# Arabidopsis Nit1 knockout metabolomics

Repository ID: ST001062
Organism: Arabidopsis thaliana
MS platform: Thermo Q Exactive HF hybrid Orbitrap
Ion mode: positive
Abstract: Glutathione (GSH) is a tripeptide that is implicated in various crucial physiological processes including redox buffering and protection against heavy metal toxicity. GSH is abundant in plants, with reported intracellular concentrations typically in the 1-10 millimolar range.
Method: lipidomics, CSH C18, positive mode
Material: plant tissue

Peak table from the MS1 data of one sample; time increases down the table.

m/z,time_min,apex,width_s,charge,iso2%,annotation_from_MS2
760.5868,5.44,6.2e8,4,1,12,C42H82NO8P [M+H]+
579.5356,5.44,2.7e7,3,1,9,C37H71O4+
768.5759,5.44,1.9e7,4,1,12,PG 34:0; C40H79O10P [M+NH4]+
190.1431,5.44,6.5e6,4,2,-,
751.5501,5.44,6.0e6,4,1,13,
190.1487,5.44,4.3e6,4,-,-,
730.5393,5.44,4.1e6,3,1,13,PE 35:2; C40H76NO8P [M+H]+
936.6633,5.45,4.0e7,3,1,18,
772.5943,5.47,8.0e7,3,1,14,
313.2741,5.47,7.3e6,3,1,-,C19H37O3+
339.2899,5.47,6.1e6,3,1,-,C21H39O3+
575.5042,5.47,4.9e6,3,1,-,C37H67O4+
777.5498,5.47,2.3e7,3,1,14,
941.6188,5.47,1.1e7,4,1,16,
808.5840,5.51,5.2e6,3,1,-,
149.0236,5.52,2.6e7,21,-,-,C8H5O3+
907.5234,5.53,7.3e7,3,1,39,
798.6099,5.53,1.5e7,3,1,-,
803.5655,5.53,1.0e7,3,1,14,
494.5665,5.54,4.9e7,4,1,7,C34H72N+
740.5475,5.57,7.1e6,3,1,14,
905.5803,5.57,4.8e6,4,1,18,
786.6024,5.59,3.7e8,3,1,13,C44H85NO8P+
808.5838,5.59,2.0e7,4,1,12,
196.6469,5.59,3.9e6,3,2,-,
718.5394,5.62,1.4e7,3,1,11,PE 34:1; C39H76NO8P [M+H]+
141.0006,5.62,4.0e6,14,-,-,
812.6177,5.63,3.1e7,4,1,14,C46H87NO8P+
803.5659,5.67,1.6e7,4,1,12,
798.6103,5.67,6.6e6,4,1,13,
149.0236,5.68,2.8e7,9,-,-,C8H5O3+
301.1414,5.68,5.0e6,8,1,-,
913.5104,5.71,4.1e6,3,1,39,
891.5283,5.72,2.7e7,3,1,37,
749.6241,5.75,4.8e6,4,1,17,
149.0236,5.76,2.3e7,4,-,-,C8H5O3+
784.6615,5.76,9.7e6,4,1,18,
744.5554,5.76,3.2e7,4,1,11,
774.6021,5.76,5.5e6,3,1,15,
766.5370,5.78,5.5e6,4,1,12,
532.4404,5.78,4.2e6,5,1,6,
812.6180,5.78,5.9e6,3,1,17,C46H87NO8P+
537.5363,5.78,4.4e6,3,1,7,
149.0236,5.83,3.2e7,10,1,-,C8H5O3+
391.2849,5.83,9.6e6,15,1,4,
205.0863,5.83,7.2e6,61,1,-,C12H13O3+
613.4811,5.84,6.9e7,3,1,9,
591.4993,5.84,7.0e6,3,1,8,
608.5261,5.85,1.5e8,3,1,9,
634.5416,5.86,4.4e7,3,1,25,
639.4969,5.86,1.5e7,3,1,10,
663.4549,5.90,1.3e8,3,1,12,
680.4815,5.90,5.8e7,3,1,11,
552.5360,5.90,1.5e7,4,1,8,Cer 35:1;O2; C35H69NO3 [M+H]+
534.5253,5.90,5.3e6,4,1,6,Cer 35:1;O2; C35H69NO3 [M+H-H2O]+
750.5595,5.90,4.3e7,3,1,15,
708.5135,5.90,1.9e7,3,1,14,
764.5751,5.90,1.7e7,3,1,14,
685.4368,5.90,9.6e6,3,1,10,
574.5179,5.90,4.4e6,3,1,8,
779.5655,5.95,4.1e7,4,1,13,
774.6104,5.95,3.3e7,4,1,13,
938.6791,6.01,4.6e6,4,1,16,
749.6242,6.01,3.9e6,3,1,19,
943.6342,6.02,1.0e7,4,1,18,
550.6295,6.03,1.5e7,4,1,7,
768.5786,6.03,5.1e6,3,1,15,
301.1414,6.03,4.4e6,10,1,-,
149.0236,6.04,2.4e7,7,-,-,C8H5O3+
186.0584,6.04,1.3e7,42,-,-,
784.6617,6.07,7.0e6,3,1,15,
788.6178,6.08,9.3e7,3,1,13,C44H87NO8P+
842.6731,6.08,6.3e7,3,1,15,
816.6574,6.08,1.8e7,3,1,14,
864.6549,6.08,1.7e7,5,1,19,
680.6202,6.08,1.0e7,3,1,12,C42H82NO5+
838.6393,6.08,4.6e6,4,1,16,
149.0236,6.10,2.2e7,4,-,-,C8H5O3+
885.5544,6.14,2.6e7,4,1,20,
893.5443,6.19,5.7e8,6,1,39,
223.3819,6.19,6.1e6,6,2,-,
223.6323,6.19,4.5e6,6,2,-,
892.5373,6.20,5.7e7,5,-,-,
768.5785,6.22,2.2e7,3,1,15,
522.5980,6.22,1.6e7,4,1,9,
149.0236,6.23,2.5e7,3,-,-,C8H5O3+
915.5257,6.25,5.4e6,5,1,-,
814.6333,6.25,4.8e6,3,1,12,C46H88NO8P [M+H]+
149.0236,6.28,2.4e7,4,-,-,C8H5O3+
885.5540,6.30,1.4e7,4,1,20,
784.6616,6.31,5.6e6,5,1,20,
610.5417,6.32,1.4e8,3,1,9,
575.5040,6.32,5.1e6,3,1,11,C37H67O4+
615.4966,6.33,6.0e7,3,1,8,
638.5733,6.33,7.3e6,4,1,10,
313.2740,6.33,5.3e6,3,1,-,C19H37O3+
867.5434,6.33,4.2e6,4,1,24,
337.2741,6.33,4.0e6,3,1,-,C21H37O3+
149.0236,6.33,2.4e7,2,-,-,C8H5O3+
636.5573,6.38,1.6e7,4,1,-,DG 36:3; C39H70O5 [M+NH4]+
301.1414,6.38,5.5e6,6,1,1,
641.5127,6.38,1.2e7,4,1,10,C39H70O5 [M+Na]+
149.0236,6.40,2.6e7,4,-,-,C8H5O3+
141.0006,6.40,4.0e6,23,1,-,
772.5865,6.41,5.4e6,4,1,13,
580.5462,6.44,5.6e6,4,1,8,
915.5258,6.45,7.2e6,6,1,40,
565.5676,6.47,7.2e6,4,1,9,
893.5443,6.48,1.4e8,3,1,39,
892.5357,6.48,8.3e6,3,-,-,
636.5574,6.52,1.1e7,3,1,10,DG 36:3; C39H70O5 [M+NH4]+
641.5127,6.53,5.3e6,3,1,11,
569.4357,6.54,5.4e6,7,1,-,C40H57O2+
149.0236,6.58,2.4e7,9,-,-,C8H5O3+
702.6022,6.60,4.0e6,6,1,14,
824.6178,6.60,4.0e6,4,1,14,PE 42:4; C47H86NO8P [M+H]+
680.6203,6.60,5.0e6,6,1,12,C42H81NO5 [M+H]+
798.6024,6.62,4.7e6,4,1,14,PE 40:3; C45H84NO8P [M+H]+
545.5092,6.63,1.4e7,3,1,8,
149.0236,6.64,3.2e7,5,1,-,C8H5O3+
789.6168,6.69,1.7e7,3,1,17,
784.6617,6.70,2.8e7,3,1,18,
749.6244,6.70,2.4e7,3,1,17,C53H81O2+
480.5147,6.70,4.1e6,3,1,6,
812.6938,6.70,4.0e6,4,1,17,
892.6862,6.70,4.4e6,4,1,18,
870.7043,6.73,6.7e6,5,1,18,
548.5048,6.73,8.1e7,3,1,8,C35H66NO3+
475.4153,6.73,5.7e6,3,1,6,
576.5364,6.73,4.9e6,4,1,9,
844.6890,6.75,4.0e7,4,1,16,C48H93NO10 [M+H]+
682.6359,6.75,6.2e6,4,1,11,C42H84NO5+
149.0236,6.75,2.4e7,2,-,-,C8H5O3+
869.5592,6.76,3.4e7,3,1,-,
866.6708,6.76,1.8e7,6,1,-,C48H93NO10 [M+Na]+
907.5959,6.76,4.3e6,3,1,19,
149.0236,6.80,3.3e7,3,-,-,C8H5O3+
553.4413,6.83,8.1e6,6,1,-,
612.5574,6.85,7.8e6,4,1,8,DG 34:1; C37H70O5 [M+NH4]+
617.5127,6.86,7.7e6,4,1,-,
149.0236,6.94,2.5e7,2,-,-,C8H5O3+
638.5730,6.99,8.2e6,4,1,9,DG 36:2; C39H72O5 [M+NH4]+
643.5284,6.99,8.0e6,4,1,10,
141.0006,7.00,4.4e6,30,-,-,
149.0236,7.03,2.5e7,4,-,-,C8H5O3+
848.6158,7.03,4.0e6,3,1,12,C47H88NNaO8P+
826.6336,7.04,1.3e7,3,1,15,PE 42:3; C47H88NO8P [M+H]+
149.0236,7.07,2.6e7,4,-,-,C8H5O3+
800.6179,7.07,1.3e7,4,1,13,PE 40:2; C45H86NO8P [M+H]+
149.0236,7.13,3.1e7,4,-,-,C8H5O3+
593.5990,7.15,6.3e6,4,1,9,
149.0236,7.18,2.5e7,2,-,-,C8H5O3+
782.6454,7.22,4.7e6,3,1,-,
747.6086,7.22,4.3e6,3,1,19,
682.6353,7.22,6.6e6,3,1,8,C42H83NO5 [M+H]+
872.5773,7.25,7.7e8,4,1,-,
826.6338,7.25,9.7e6,5,1,15,PE 42:3; C47H88NO8P [M+H]+
217.8965,7.25,8.4e6,5,2,-,
218.1403,7.25,8.3e6,4,-,-,
894.5595,7.25,7.4e6,8,-,-,
218.1471,7.25,5.0e6,5,-,-,
871.5752,7.27,1.3e9,5,-,-,
217.8898,7.27,1.4e7,4,2,-,
893.5562,7.29,1.1e7,8,-,-,
149.0236,7.31,2.6e7,4,-,-,C8H5O3+
149.0236,7.36,2.7e7,5,-,-,C8H5O3+
508.5460,7.38,1.4e7,4,1,7,
894.7015,7.39,8.4e6,4,1,15,
747.6089,7.39,4.5e6,7,1,-,
872.7173,7.41,2.2e7,5,1,19,
832.2420,7.42,4.1e7,4,1,68,
854.6886,7.42,2.2e7,4,1,18,C53H92NO7+
871.5750,7.45,6.9e8,3,1,20,
614.5727,7.45,3.9e7,2,1,9,DG 34:0; C37H72O5 [M+NH4]+
149.0236,7.45,3.6e7,7,-,-,C8H5O3+
893.5561,7.45,2.7e7,4,1,18,
579.5353,7.45,2.6e7,2,1,8,C37H71O4+
648.6088,7.45,2.2e7,2,1,11,
619.5280,7.45,1.4e7,4,1,9,
782.6457,7.45,8.2e6,8,1,-,
217.8897,7.45,7.6e6,3,2,-,
784.6601,7.45,5.0e6,4,-,-,
217.8965,7.45,4.6e6,3,2,-,
218.1403,7.45,4.4e6,3,-,-,
149.0236,7.56,3.4e7,3,-,-,C8H5O3+
666.6408,7.56,4.3e6,4,1,11,
149.0236,7.59,2.8e7,4,-,-,C8H5O3+
301.1415,7.61,9.3e6,11,1,2,
149.0236,7.67,3.6e7,6,1,-,C8H5O3+
768.6667,7.69,7.6e7,4,1,16,
828.6492,7.69,3.0e7,4,1,13,PE 42:2; C47H90NO8P [M+H]+
850.6310,7.69,4.4e6,4,1,18,C47H90NNaO8P+
773.6216,7.70,6.0e6,5,1,17,
648.6090,7.73,1.6e7,4,1,13,
149.0236,7.75,3.0e7,3,-,-,C8H5O3+
149.0236,7.80,2.8e7,2,-,-,C8H5O3+
856.7041,7.86,1.5e7,4,1,19,
861.6593,7.86,9.7e6,4,1,17,
149.0236,7.92,3.1e7,7,-,-,C8H5O3+
906.2613,7.94,1.1e8,4,1,81,
